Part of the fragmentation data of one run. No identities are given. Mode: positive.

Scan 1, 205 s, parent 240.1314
99.077(10)
105.030(235)
106.034(14)
117.088(107)
123.041(14)
163.074(999)
164.077(74)

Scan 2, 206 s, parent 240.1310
99.076(10)
105.030(223)
106.032(16)
117.088(114)
123.041(22)
163.074(999)
164.077(97)

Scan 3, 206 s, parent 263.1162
105.031(15)
149.094(11)
261.110(999)
263.116(238)

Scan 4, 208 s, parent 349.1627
93.027(68)
109.094(87)
112.082(84)
127.103(178)
133.101(81)
164.983(65)
165.059(74)
166.093(97)
171.101(87)
181.048(65)
189.091(94)
203.081(87)
209.078(65)
211.129(81)
217.073(81)
217.128(107)
219.139(87)
221.116(129)
224.047(78)
231.096(220)
234.163(71)
235.127(84)
241.099(87)
249.112(136)
261.136(84)
273.093(71)
288.122(81)
289.190(71)
291.150(91)
293.073(87)
327.993(78)
329.086(68)
347.147(504)
347.184(430)
347.424(81)
349.160(999)

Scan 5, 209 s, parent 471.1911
121.103(56)
123.081(102)
137.056(54)
139.073(92)
152.032(63)
154.089(61)
160.986(61)
175.108(169)
189.092(61)
193.080(79)
213.216(65)
233.082(86)
234.117(71)
245.065(79)
245.139(121)
259.094(279)
260.094(67)
260.134(63)
261.113(582)
262.108(85)
263.080(248)
295.044(54)
299.134(58)
301.094(154)
319.117(61)
333.160(54)
340.205(75)
355.158(69)
389.353(54)
429.232(67)
455.226(113)
468.218(63)
468.263(85)
469.206(60)
469.272(58)
471.189(999)

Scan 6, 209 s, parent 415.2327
111.077(59)
115.039(52)
125.092(82)
126.100(74)
140.090(56)
149.021(56)
149.054(113)
167.107(54)
171.095(98)
175.109(187)
189.114(215)
194.977(67)
227.131(215)
233.121(65)
235.137(117)
246.075(54)
264.111(91)
279.152(70)
293.224(63)
320.133(65)
321.181(63)
328.076(61)
331.058(61)
331.161(74)
335.151(56)
349.841(63)
369.318(56)
377.238(72)
381.106(98)
395.242(65)
397.220(100)
399.223(72)
413.147(76)
413.190(56)
413.320(56)
415.237(999)

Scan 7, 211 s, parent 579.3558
124.078(79)
125.091(50)
149.060(59)
169.048(43)
177.111(100)
179.104(45)
180.112(47)
189.124(55)
209.114(57)
225.109(57)
259.095(43)
261.108(107)
262.116(64)
299.181(45)
337.104(93)
338.104(130)
347.175(49)
350.034(45)
361.198(49)
381.216(124)
393.209(64)
421.245(74)
437.249(45)
463.264(172)
465.280(66)
519.259(44)
522.333(45)
523.300(83)
524.301(44)
555.096(47)
560.320(45)
563.014(48)
576.319(73)
576.350(66)
577.334(744)
579.352(999)

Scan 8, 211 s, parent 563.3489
124.073(38)
142.084(40)
144.075(45)
155.104(48)
184.067(47)
195.137(45)
211.095(43)
227.100(54)
233.110(45)
249.104(39)
249.152(80)
258.155(54)
274.752(43)
305.173(42)
323.152(47)
336.181(47)
337.106(119)
337.207(42)
351.211(42)
361.711(39)
374.185(48)
388.162(56)
421.262(56)
443.708(38)
470.127(42)
490.253(39)
506.309(38)
513.055(40)
528.962(38)
545.347(58)
560.323(72)
561.230(49)
561.300(190)
561.344(438)
561.402(39)
563.355(999)

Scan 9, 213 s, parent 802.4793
90.086(24)
133.083(37)
146.094(25)
155.109(18)
197.165(40)
281.161(31)
297.175(21)
307.181(18)
312.229(240)
313.226(80)
339.193(30)
357.203(138)
358.209(33)
395.221(19)
411.230(18)
428.274(30)
435.149(18)
446.290(38)
461.239(19)
473.253(31)
491.260(41)
530.247(18)
603.360(19)
638.314(19)
661.106(23)
669.414(33)
687.419(41)
688.424(29)
702.366(18)
714.398(22)
714.558(18)
741.995(18)
757.382(18)
799.384(18)
800.948(18)
802.480(999)

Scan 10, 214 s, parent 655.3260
87.041(245)
89.057(339)
133.083(999)
146.092(339)
177.115(625)
199.127(204)
211.139(240)
281.125(193)
293.213(403)
295.213(216)
307.173(228)
311.230(204)
313.696(222)
325.163(210)
337.102(619)
338.107(362)
338.167(234)
343.147(199)
393.214(251)
410.247(275)
413.689(204)
415.230(199)
441.231(257)
533.255(286)
541.450(228)
603.937(362)
604.839(210)
627.315(228)
644.327(362)
645.351(269)
652.357(240)
652.814(269)
653.221(193)
653.304(409)
653.365(426)
653.393(386)

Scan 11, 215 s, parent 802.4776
81.062(97)
181.058(85)
198.138(119)
267.072(88)
273.177(88)
279.826(79)
312.227(783)
313.230(199)
319.180(105)
349.050(82)
351.206(145)
357.205(111)
359.210(82)
382.219(91)
384.189(79)
403.240(133)
445.267(85)
449.768(108)
477.243(165)
482.177(82)
510.972(85)
515.904(94)
542.787(128)
565.395(105)
576.291(99)
579.106(114)
637.860(94)
675.378(94)
687.424(111)
688.415(88)
743.086(105)
784.957(99)
798.419(99)
799.356(201)
800.306(108)
802.482(999)

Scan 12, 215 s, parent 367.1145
97.061(75)
120.082(38)
123.043(51)
133.058(78)
147.119(35)
151.114(35)
159.042(38)
167.102(55)
175.112(51)
179.089(36)
179.111(44)
189.162(46)
194.089(40)
210.034(43)
221.121(44)
223.140(38)
225.169(44)
233.116(65)
242.246(36)
245.176(51)
249.139(36)
277.172(70)
290.156(40)
291.170(52)
293.097(40)
301.069(41)
320.676(54)
325.246(49)
333.167(41)
349.228(44)
351.222(67)
351.279(38)
365.135(582)
365.192(168)
365.230(185)
367.115(999)

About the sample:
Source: Homo sapiens
Instrument: maXis
This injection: material: skin; clinical group: healthy
Dataset: DrugMetabolism
Keywords: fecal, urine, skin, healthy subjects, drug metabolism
